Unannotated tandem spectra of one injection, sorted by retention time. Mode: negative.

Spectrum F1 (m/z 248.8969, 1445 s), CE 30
strong (>30%): 112.984 154.973

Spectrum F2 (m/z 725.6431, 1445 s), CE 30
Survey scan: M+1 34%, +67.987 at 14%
strong (>30%): 93.017 112.985
medium (5-30%): 88.008 236.072 261.110 285.167

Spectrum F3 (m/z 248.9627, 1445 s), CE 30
strong (>30%): 112.984 154.973

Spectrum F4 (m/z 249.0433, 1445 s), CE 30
strong (>30%): 112.984 154.973

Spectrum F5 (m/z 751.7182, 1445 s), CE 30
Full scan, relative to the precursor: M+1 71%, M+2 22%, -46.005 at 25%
strong (>30%): 93.017
medium (5-30%): 64.080 81.937 395.427 464.199 485.358 523.416 751.717

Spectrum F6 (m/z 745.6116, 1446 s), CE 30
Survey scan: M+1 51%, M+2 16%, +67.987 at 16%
strong (>30%): 78.027 131.030 339.834 408.458 413.080 507.470 624.065 699.606

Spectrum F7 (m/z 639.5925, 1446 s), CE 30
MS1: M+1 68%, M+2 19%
strong (>30%): 93.017 639.593
medium (5-30%): 91.021 619.585
weak (<5%): 60.901 71.066 73.010 73.059 82.001 168.097 211.190 278.755 315.769 375.362 464.034 480.511 494.215

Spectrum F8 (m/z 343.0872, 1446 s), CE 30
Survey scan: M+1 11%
strong (>30%): 112.984
medium (5-30%): 68.994
weak (<5%): 51.038 74.932

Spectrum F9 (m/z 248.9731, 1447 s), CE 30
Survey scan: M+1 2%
strong (>30%): 248.973
weak (<5%): 112.984 154.973 220.885

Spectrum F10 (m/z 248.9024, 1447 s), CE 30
strong (>30%): 112.984 154.973
medium (5-30%): 221.210

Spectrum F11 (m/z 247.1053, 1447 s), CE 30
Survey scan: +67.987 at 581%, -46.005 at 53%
strong (>30%): 113.035 201.099 223.961
medium (5-30%): 57.033 59.049 87.055 103.039 112.984 131.034
weak (<5%): 51.914 58.027 60.064 66.055 69.003 93.017 157.122 159.963 219.104

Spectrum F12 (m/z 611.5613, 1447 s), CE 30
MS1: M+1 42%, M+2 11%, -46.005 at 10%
strong (>30%): 93.017 611.561
medium (5-30%): 591.556
weak (<5%): 61.936 67.951 81.893 91.021 102.123 131.895 229.023 236.151 280.205 309.160 376.293 425.400 467.507

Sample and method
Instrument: Thermo Q Exactive HF-X Orbitrap
Preparation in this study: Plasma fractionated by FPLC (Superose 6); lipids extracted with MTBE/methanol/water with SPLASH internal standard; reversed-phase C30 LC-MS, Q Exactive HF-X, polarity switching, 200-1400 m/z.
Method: reversed phase C30, polarity switching
Run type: pooled QC
Run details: chromatography: Reversed phase; Thermo Accucore C30 (150 x 2.1 mm, 2.6 µm); sample source: Plasma VLDL Fraction; material: Blood (plasma)
Data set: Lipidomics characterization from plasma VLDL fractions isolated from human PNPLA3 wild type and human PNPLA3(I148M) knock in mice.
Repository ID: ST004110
